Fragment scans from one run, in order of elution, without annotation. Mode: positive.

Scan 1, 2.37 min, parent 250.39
> 25 %: [146.20, 232.31, 250.39, 250.43]
≤ 25 %: [88.13, 99.08, 105.14, 127.16, 173.54, 176.28, 177.25, 203.27, 204.14, 204.28, 204.30, 209.15, 232.29, 232.33, 232.36, 232.38, 250.33, 250.35]

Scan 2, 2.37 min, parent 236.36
> 25 %: [175.19, 177.27, 177.28, 191.31, 205.30, 219.33]
≤ 25 %: [59.11, 87.13, 93.16, 95.18, 105.17, 111.15, 125.15, 127.10, 131.22, 139.18, 149.22, 173.15, 219.29, 219.37, 220.28, 220.31]

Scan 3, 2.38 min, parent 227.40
> 25 %: [96.18, 97.18, 114.20, 115.21, 122.22, 168.27, 210.38]
≤ 25 %: [55.99, 69.14, 70.14, 79.13, 80.13, 95.18, 113.22, 114.22, 119.09, 120.09, 126.14, 126.18, 150.24, 164.13, 182.13]

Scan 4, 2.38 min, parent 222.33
> 25 %: [147.21, 176.28, 204.30, 222.33, 222.41]
≤ 25 %: [58.12, 91.14, 112.08, 119.17, 135.18, 140.10, 148.22, 160.23, 161.24, 163.20, 178.30, 180.23, 189.27, 204.34, 208.25, 222.30, 222.37]

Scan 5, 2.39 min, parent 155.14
> 25 %: [73.01, 91.04, 114.08, 132.10]
≤ 25 %: [55.07, 55.11, 67.12, 73.15, 79.13, 81.15, 95.11, 95.14, 109.07, 109.17, 114.20, 123.13, 127.20, 155.14, 155.19, 155.21, 155.22, 155.31]

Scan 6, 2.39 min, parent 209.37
> 25 %: [96.18, 113.22, 167.25, 191.31, 209.30, 209.34, 209.37]
≤ 25 %: [57.09, 69.14, 85.04, 124.10, 127.10, 135.18, 149.24, 154.20, 164.27, 173.54, 192.29, 209.27, 209.32, 209.35, 209.36]

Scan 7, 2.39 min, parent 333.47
> 25 %: [301.42, 315.45, 333.47, 333.51]
≤ 25 %: [73.94, 83.13, 106.14, 113.87, 114.05, 146.84, 146.85, 165.22, 173.55, 227.34, 242.34, 255.37, 273.39, 283.39, 287.42, 302.42, 316.45, 333.44]

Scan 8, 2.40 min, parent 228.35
> 25 %: [228.41]
≤ 25 %: [69.14, 70.14, 79.13, 96.18, 97.18, 113.22, 114.20, 114.22, 115.09, 115.21, 119.09, 120.09, 122.22, 126.14, 164.10, 164.13, 168.27, 210.38, 228.33, 228.35, 228.38]

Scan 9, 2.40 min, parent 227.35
> 25 %: [96.18, 227.40]
≤ 25 %: [69.14, 79.13, 97.16, 113.22, 114.20, 115.19, 209.37]

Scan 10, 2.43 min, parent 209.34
> 25 %: [96.18, 191.31, 209.34, 209.37]
≤ 25 %: [69.14, 79.13, 81.15, 85.04, 93.16, 107.19, 113.22, 124.10, 127.10, 149.24, 154.20, 167.25, 168.19, 209.27, 209.30, 209.32, 209.35, 209.36]

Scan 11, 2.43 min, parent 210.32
> 25 %: [192.29, 210.32, 210.36]
≤ 25 %: [81.15, 93.16, 96.18, 110.21, 115.09, 118.15, 122.18, 129.08, 136.21, 136.25, 146.17, 150.20, 150.24, 154.20, 164.27, 178.26, 210.27, 210.28, 210.39]

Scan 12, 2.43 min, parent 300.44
> 25 %: [74.17, 226.37, 240.40, 300.44, 300.46, 300.48, 300.51]
≤ 25 %: [81.15, 83.13, 87.13, 146.84, 146.85, 146.86, 166.21, 177.27, 192.07, 227.40, 237.11, 265.37, 283.40, 283.47, 300.42]

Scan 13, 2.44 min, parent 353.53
> 25 %: [325.51, 353.53]
≤ 25 %: [85.11, 167.25, 184.29, 195.27, 212.31, 240.34, 278.43, 290.44, 296.45, 307.48, 308.47, 326.51, 335.46, 335.50, 353.48]

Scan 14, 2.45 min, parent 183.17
> 25 %: [87.11, 114.08, 127.18, 132.11, 183.30]
≤ 25 %: [57.00, 67.12, 69.14, 73.01, 79.13, 81.15, 91.04, 93.16, 95.18, 101.14, 113.15, 119.09, 123.20, 142.10, 155.14, 160.13, 183.20]

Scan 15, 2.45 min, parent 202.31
> 25 %: [83.13, 110.17, 111.15, 128.20, 202.31]
≤ 25 %: [55.11, 82.15, 84.13, 86.15, 99.14, 125.18, 132.11, 133.11, 142.23, 152.22, 170.25, 184.28, 202.29]

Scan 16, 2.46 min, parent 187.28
> 25 %: [81.15, 85.15, 86.18, 88.11, 99.18, 109.17, 123.20, 137.20, 141.23, 170.23, 173.54, 187.27]
≤ 25 %: [55.99, 95.18, 119.09, 120.09, 127.16, 127.20, 146.20, 146.26, 169.19, 169.25]

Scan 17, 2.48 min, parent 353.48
> 25 %: [325.51, 353.53]
≤ 25 %: [167.25, 184.29, 195.27, 212.31, 240.34, 278.43, 290.44, 296.45, 307.48, 308.47, 326.51, 335.50, 353.48, 353.56]

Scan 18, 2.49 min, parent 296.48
> 25 %: [97.12, 127.16, 187.25, 296.48]
≤ 25 %: [69.10, 81.11, 99.14, 109.14, 124.23, 139.18, 169.22, 173.54, 188.25, 219.30, 247.33, 278.45, 279.41, 296.40, 296.43, 296.44, 296.46, 296.52]

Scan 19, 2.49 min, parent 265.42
> 25 %: [265.38, 265.42]
≤ 25 %: [107.19, 121.22, 127.16, 173.54, 188.26, 205.29, 205.30, 219.33, 221.35, 233.32, 247.35, 247.39, 248.34, 248.37, 265.45]

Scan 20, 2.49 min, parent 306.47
> 25 %: [306.44, 306.47, 306.51]
≤ 25 %: [85.11, 87.13, 87.94, 123.20, 127.16, 130.21, 137.20, 146.83, 146.84, 146.85, 171.31, 229.32, 247.35, 261.38, 274.40, 275.37, 288.44, 289.40, 306.40]

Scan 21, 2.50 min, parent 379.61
> 25 %: [232.31, 250.33]
≤ 25 %: [71.16, 105.14, 126.18, 138.19, 147.19, 157.18, 173.54, 188.31, 204.28, 233.31, 235.81, 251.34, 268.73, 361.46, 361.50, 362.45, 379.49, 379.53, 379.57, 379.60]

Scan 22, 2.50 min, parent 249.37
> 25 %: [231.38, 249.37]
≤ 25 %: [69.10, 105.14, 127.16, 138.23, 173.54, 175.22, 186.31, 188.33, 189.29, 197.24, 203.32, 205.34, 209.15, 214.33, 217.31, 231.34, 232.31, 249.32, 249.33, 249.41]

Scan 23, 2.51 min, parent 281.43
> 25 %: [245.37, 281.43]
≤ 25 %: [81.15, 85.11, 123.20, 124.20, 136.20, 162.20, 165.24, 173.54, 176.28, 221.31, 235.38, 263.36, 263.40, 264.38, 281.39, 281.47]

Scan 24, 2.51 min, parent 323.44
> 25 %: [323.44, 323.48]
≤ 25 %: [83.13, 85.11, 127.16, 169.22, 173.54, 180.87, 183.25, 197.24, 229.30, 233.36, 246.32, 274.34, 277.39, 278.38, 291.38, 305.41, 305.45, 306.40, 306.43, 323.52]

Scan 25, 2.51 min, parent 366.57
> 25 %: [174.28, 366.52, 366.55]
≤ 25 %: [69.10, 85.11, 88.16, 97.12, 98.16, 99.14, 112.19, 122.15, 124.20, 128.23, 132.23, 139.18, 146.85, 175.29, 334.52, 349.45, 349.48, 366.48, 366.57]

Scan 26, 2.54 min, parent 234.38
> 25 %: [205.30]
≤ 25 %: [87.13, 93.16, 123.20, 135.21, 149.24, 160.92, 163.25, 170.10, 173.15, 173.54, 173.55, 175.19, 177.27, 177.28, 178.95, 191.31, 219.32, 219.33, 219.35, 220.31]

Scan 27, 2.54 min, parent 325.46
> 25 %: [293.40, 307.43, 325.46, 325.50]
≤ 25 %: [68.88, 75.10, 85.11, 93.13, 95.04, 136.21, 173.54, 209.32, 237.35, 247.35, 275.38, 279.41, 280.40, 284.58, 308.38, 308.42, 325.54, 325.61]

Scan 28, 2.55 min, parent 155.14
> 25 %: [73.01, 81.15, 91.04, 95.14, 109.17, 114.08, 127.20, 132.10]
≤ 25 %: [55.07, 67.12, 71.12, 73.15, 79.13, 83.13, 85.15, 95.18, 109.07, 109.21, 114.20, 155.14, 155.22, 155.31]

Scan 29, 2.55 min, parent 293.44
> 25 %: [293.44]
≤ 25 %: [69.10, 85.11, 108.19, 127.16, 136.21, 149.17, 154.24, 169.22, 173.55, 180.25, 205.30, 231.38, 257.38, 261.38, 263.40, 275.41, 276.40, 293.40, 293.48, 293.51]

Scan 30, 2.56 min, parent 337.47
> 25 %: [337.47, 337.51]
≤ 25 %: [83.99, 87.13, 124.16, 127.17, 173.54, 173.55, 189.24, 249.27, 260.35, 263.36, 273.39, 274.38, 277.39, 291.42, 292.81, 301.42, 319.45, 320.43, 337.44, 337.55]

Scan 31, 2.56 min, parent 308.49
> 25 %: [308.45, 308.49]
≤ 25 %: [59.11, 81.15, 84.16, 101.14, 111.14, 119.20, 123.20, 123.24, 129.23, 175.32, 227.22, 245.25, 263.40, 273.39, 291.42, 308.42, 308.53]

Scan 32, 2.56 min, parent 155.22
> 25 %: [73.01, 81.15, 85.15, 95.14, 109.17, 114.08, 127.20]
≤ 25 %: [55.07, 55.11, 67.12, 71.12, 73.15, 79.13, 83.13, 91.04, 91.14, 109.07, 114.20, 132.10, 137.20, 155.22, 155.31]

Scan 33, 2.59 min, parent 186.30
> 25 %: [111.19, 137.20, 168.19, 168.27, 186.30]
≤ 25 %: [55.11, 58.09, 69.10, 81.11, 81.15, 85.15, 93.16, 109.17, 113.17, 126.18, 126.22, 136.17, 155.22, 186.22, 186.26, 186.33, 186.41]

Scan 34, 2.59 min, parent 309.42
> 25 %: [59.11, 309.43, 309.45, 309.49]
≤ 25 %: [81.15, 84.16, 109.17, 117.21, 123.20, 123.24, 169.25, 173.54, 175.32, 227.23, 245.25, 291.39, 291.42, 292.41]

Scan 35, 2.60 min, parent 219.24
> 25 %: [129.14, 157.16]
≤ 25 %: [61.07, 65.10, 69.10, 73.06, 79.10, 81.15, 99.10, 114.10, 132.11, 145.25, 159.27, 161.26, 201.30, 219.24, 219.29, 219.33, 219.36, 219.37, 219.38, 219.39]

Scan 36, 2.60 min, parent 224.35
> 25 %: [114.08, 142.10, 224.35, 224.39]
≤ 25 %: [57.00, 58.12, 60.14, 73.01, 79.13, 91.04, 91.14, 93.16, 98.07, 121.18, 132.11, 156.13, 157.16, 160.13, 165.22, 178.13, 206.32, 224.36]

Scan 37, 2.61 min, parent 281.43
> 25 %: [245.37, 281.43]
≤ 25 %: [69.10, 95.18, 124.20, 136.20, 162.20, 173.54, 173.55, 176.28, 189.24, 193.29, 194.31, 250.33, 263.36, 263.40, 264.38, 281.34, 281.39, 281.47]

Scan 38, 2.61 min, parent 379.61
> 25 %: [232.31, 250.33]
≤ 25 %: [71.16, 85.11, 105.14, 146.85, 157.18, 170.25, 173.54, 175.21, 188.31, 204.28, 233.31, 251.34, 361.50, 362.45, 362.49, 363.48, 379.49, 379.53, 379.57, 379.60]

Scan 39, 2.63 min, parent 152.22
> 25 %: [152.22]
≤ 25 %: [58.89, 81.15, 96.14, 96.18, 97.11, 98.05, 99.61, 106.12, 108.63, 109.16, 110.17, 112.93, 116.08, 124.20, 125.20, 134.19, 137.22, 152.17, 152.26]

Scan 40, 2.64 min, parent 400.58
> 25 %: [155.19, 169.22, 173.22, 187.25]
≤ 25 %: [83.13, 85.11, 87.13, 99.14, 111.15, 113.14, 127.17, 129.18, 131.16, 145.19, 173.54, 205.27, 337.43, 347.46, 365.45, 365.49, 383.51, 400.62]

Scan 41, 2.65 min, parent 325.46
> 25 %: [307.43, 325.46, 325.50, 325.54]
≤ 25 %: [75.10, 93.13, 146.85, 209.32, 237.32, 237.35, 243.24, 265.38, 275.38, 279.41, 284.58, 289.41, 290.39, 293.40, 308.42, 325.61]

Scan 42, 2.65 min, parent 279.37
> 25 %: [219.27, 279.37, 279.41]
≤ 25 %: [57.13, 97.12, 103.14, 149.17, 173.54, 201.25, 202.29, 217.31, 219.29, 219.33, 220.28, 234.34, 247.35, 248.34, 261.38, 262.37, 279.45, 279.49, 279.51]

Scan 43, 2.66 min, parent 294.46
> 25 %: [294.46, 294.50]
≤ 25 %: [112.19, 124.03, 173.54, 173.55, 189.91, 204.33, 206.29, 221.18, 230.38, 231.34, 234.38, 253.37, 263.23, 263.36, 276.40, 276.43, 277.39, 294.42]

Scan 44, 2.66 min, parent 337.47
> 25 %: [99.14, 173.27, 173.54, 231.33, 266.37, 276.40, 279.41, 293.41, 294.39, 307.43, 321.43, 321.46, 322.41, 322.45, 322.48, 323.44]
≤ 25 %: [69.10, 82.99, 85.11, 232.87]

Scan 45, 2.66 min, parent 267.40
> 25 %: [267.40, 267.44]
≤ 25 %: [69.14, 81.15, 95.18, 99.08, 119.20, 124.20, 138.23, 146.84, 146.85, 147.23, 173.54, 185.17, 193.29, 207.32, 207.34, 217.11, 227.22, 235.34, 249.37, 250.35]

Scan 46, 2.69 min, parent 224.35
> 25 %: [114.08, 142.10, 224.35, 224.39]
≤ 25 %: [57.00, 58.12, 73.01, 79.13, 91.04, 91.14, 93.16, 98.07, 119.17, 121.18, 132.11, 138.10, 156.13, 157.16, 160.13, 165.22, 206.32, 224.31]

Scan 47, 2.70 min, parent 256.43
> 25 %: [89.15, 133.22, 239.39]
≤ 25 %: [151.25, 173.54, 175.27, 177.29, 182.30, 195.32, 209.27, 256.35, 256.37, 256.38, 256.40, 256.41, 256.44, 256.52]

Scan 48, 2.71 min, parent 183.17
> 25 %: [114.08, 132.10]
≤ 25 %: [57.00, 67.12, 73.01, 81.15, 87.11, 91.04, 93.16, 95.18, 105.17, 119.09, 123.20, 127.18, 137.23, 142.10, 155.14, 160.13, 165.25, 183.26, 183.28, 183.30]

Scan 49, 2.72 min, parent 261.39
> 25 %: [261.39]
≤ 25 %: [72.15, 84.13, 86.18, 102.16, 111.15, 132.23, 146.84, 146.85, 146.86, 149.17, 150.00, 183.29, 201.30, 215.33, 217.31, 229.32, 243.35, 243.38, 245.20, 261.35, 261.43]

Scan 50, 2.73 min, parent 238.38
> 25 %: [89.15, 133.22, 238.42]
≤ 25 %: [127.88, 132.21, 151.25, 160.27, 178.06, 178.26, 179.20, 187.17, 188.29, 192.29, 197.31, 206.29, 220.31, 220.35, 228.01, 238.34, 238.38, 238.39]

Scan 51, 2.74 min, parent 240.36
> 25 %: [89.15, 90.15, 134.22]
≤ 25 %: [114.10, 130.11, 133.22, 158.13, 173.55, 180.28, 190.27, 196.32, 196.79, 201.15, 208.27, 222.33, 222.37, 226.30, 240.32, 240.34, 240.36, 240.40, 240.43]

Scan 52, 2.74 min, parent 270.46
> 25 %: [89.15, 133.22, 239.39, 270.44]
≤ 25 %: [72.15, 84.13, 86.90, 127.97, 169.88, 173.54, 183.29, 196.33, 210.32, 229.35, 253.36, 270.36, 270.40, 270.42, 270.55]

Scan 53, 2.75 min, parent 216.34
> 25 %: [97.16, 98.16, 125.18, 156.26, 184.28, 216.32, 216.34, 216.35]
≤ 25 %: [67.12, 69.10, 92.99, 96.18, 100.18, 113.09, 114.20, 124.20, 134.06, 140.21, 142.23, 152.09, 166.25, 175.15]

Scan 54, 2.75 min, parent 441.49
> 25 %: [173.54, 284.41, 286.43, 407.50, 407.54]
≤ 25 %: [69.10, 111.15, 173.55, 224.33, 272.37, 283.41, 293.30, 300.42, 314.45, 361.45, 361.49, 371.44, 371.48, 387.70, 389.47, 389.51, 425.53]

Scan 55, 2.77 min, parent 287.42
> 25 %: [75.10, 287.42]
≤ 25 %: [61.07, 69.14, 95.18, 98.16, 103.12, 105.17, 107.19, 114.05, 115.15, 133.23, 135.21, 161.26, 173.54, 179.28, 209.31, 221.34, 227.12, 243.38, 287.39, 287.46]

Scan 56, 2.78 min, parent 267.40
> 25 %: [74.13, 124.20, 190.31, 222.37, 235.38, 267.40, 267.44]
≤ 25 %: [95.18, 99.08, 112.19, 120.20, 166.25, 173.54, 179.30, 207.35, 249.37, 250.36]

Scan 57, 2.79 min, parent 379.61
> 25 %: [232.31, 250.33]
≤ 25 %: [71.16, 105.14, 130.07, 147.05, 173.54, 181.20, 204.28, 233.31, 244.37, 250.31, 251.34, 293.35, 317.43, 347.47, 361.50, 362.50, 379.49, 379.53, 379.56, 379.60]

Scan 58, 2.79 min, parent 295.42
> 25 %: [221.18, 277.39, 295.42, 295.46]
≤ 25 %: [59.11, 81.99, 86.18, 95.18, 173.54, 189.29, 217.26, 231.34, 232.33, 235.34, 242.80, 249.37, 263.23, 263.36, 277.43, 278.38, 295.29, 295.50]

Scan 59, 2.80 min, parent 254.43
> 25 %: [198.28, 254.43]
≤ 25 %: [91.12, 128.13, 143.05, 148.22, 160.94, 164.31, 173.54, 177.23, 180.28, 190.35, 194.27, 208.34, 214.13, 222.30, 236.33, 236.36, 236.40, 254.35, 254.39, 254.46]

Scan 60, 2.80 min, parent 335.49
> 25 %: [335.46, 335.49, 335.54]
≤ 25 %: [62.21, 81.15, 109.17, 146.84, 146.85, 146.86, 154.20, 166.29, 169.22, 176.28, 194.31, 214.07, 257.35, 289.40, 295.42, 303.40, 317.43, 317.46, 318.45]

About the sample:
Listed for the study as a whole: Synechococcus, environmental samples
Instrument: Orbitrap ID-X
Extract: PPL solid-phase extraction
Method: Orbitrap ID-X, positive mode, MS2
Study: DOM Interlab-LCMS 2021 - lab13
Repository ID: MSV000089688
